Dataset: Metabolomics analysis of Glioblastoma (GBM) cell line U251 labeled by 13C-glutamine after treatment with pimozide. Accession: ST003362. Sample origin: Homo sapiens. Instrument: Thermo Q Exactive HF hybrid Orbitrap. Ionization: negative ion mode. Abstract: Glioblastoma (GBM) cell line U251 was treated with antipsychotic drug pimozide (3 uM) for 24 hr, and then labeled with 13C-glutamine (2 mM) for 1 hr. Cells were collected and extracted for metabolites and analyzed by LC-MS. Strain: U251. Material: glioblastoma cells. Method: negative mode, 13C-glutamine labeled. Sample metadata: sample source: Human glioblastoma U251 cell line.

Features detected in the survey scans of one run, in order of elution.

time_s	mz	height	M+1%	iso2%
288	306.990	2.1e5	-	-
288	271.015	1.9e5	-	-
288	395.983	1.8e5	-	-
288	346.112	1.7e5	-	-
288	355.003	1.6e5	-	-
288	459.196	1.5e5	-	-
288	157.901	1.4e5	-	-
288	254.080	1.2e6	11	29
288	317.022	1.2e6	-	-
288	342.968	7.2e5	-	-
288	344.965	4.8e5	-	-
288	316.080	4.5e5	-	-
288	334.024	4.3e5	-	-
288	277.086	4.3e5	-	-
288	303.083	3.8e5	-	-
288	204.993	3.2e5	-	-
288	316.034	2.6e5	-	-
288	352.162	2.4e5	-	-
288	330.102	1.7e5	-	-
288	255.021	1.4e5	-	-
288	348.112	1.4e5	-	-
289	373.047	4.5e5	21	-
289	267.009	3.5e5	-	-
289	254.989	1.3e5	-	-
289	302.990	1.6e5	-	-
289	331.021	2.1e5	-	-
289	378.945	7.7e5	14	97
289	285.000	3.9e5	-	-
289	136.892	3.4e5	-	-
289	382.939	2.4e5	-	-
289	299.016	2.2e5	-	-
289	152.996	2.2e5	-	-
289	612.148	1.7e5	-	-
289	185.028	1.9e5	-	-
289	197.808	1.1e6	-	-
289	195.811	9.3e5	-	-
289	129.019	6.1e5	-	-
289	199.805	5.4e5	-	-
289	285.125	3.8e5	19	-
290	97.931	2.3e5	-	-
290	110.976	1.9e5	-	-
291	101.934	6.3e5	6	-
291	145.924	4.0e5	-	-
291	127.001	3.2e5	-	-
291	98.939	2.8e5	-	-
291	101.941	2.3e5	-	-
291	115.004	1.3e6	5	-
291	118.924	7.5e5	14	-
291	142.929	2.0e5	-	-
291	146.922	1.4e5	-	-
291	189.921	2.4e5	-	-
291	71.014	1.8e5	-	-
291	102.932	1.5e5	-	-
291	113.926	1.4e5	-	-
291	272.980	2.5e5	-	-
292	137.036	1.3e5	-	-
292	540.329	3.2e5	29	-
293	207.931	3.9e5	-	-
293	195.015	1.5e5	-	-
293	137.010	5.0e5	6	58
293	251.059	1.8e5	-	-
293	192.995	1.6e5	-	-
294	333.963	1.6e5	-	-
294	99.009	9.1e5	-	-
294	199.942	6.7e5	-	-
294	215.937	4.4e5	-	-
294	261.942	3.3e5	-	-
294	241.884	2.2e5	-	-
294	214.950	1.9e5	-	-
294	82.946	1.6e5	-	-
294	288.964	1.4e5	-	-
294	171.947	7.2e5	-	-
294	126.936	6.4e5	-	-
294	128.933	4.3e5	-	-
294	611.145	6.5e5	-	-
294	153.868	1.3e5	-	-
295	221.028	3.7e5	-	-
295	207.013	1.4e5	-	-
295	221.946	2.1e5	-	-
295	509.288	1.8e5	29	-
295	144.030	5.5e5	7	-
295	116.035	2.1e5	-	-
296	126.905	4.9e5	-	-
296	128.010	3.2e5	-	-
296	114.020	1.1e6	4	-
296	196.942	2.1e5	-	-
296	244.028	2.0e5	-	-
296	268.963	1.4e5	11	-
296	212.952	2.0e5	-	-
297	96.960	2.6e5	-	-
297	124.991	7.9e5	-	-
298	215.876	1.4e5	22	-
298	216.087	6.1e5	10	-
298	213.880	3.7e5	-	-
298	177.903	2.6e5	-	-
298	171.831	1.6e5	-	-
298	317.830	4.5e5	-	-
298	254.989	1.8e5	-	-
298	177.040	1.5e5	-	-
298	219.845	1.5e5	-	-
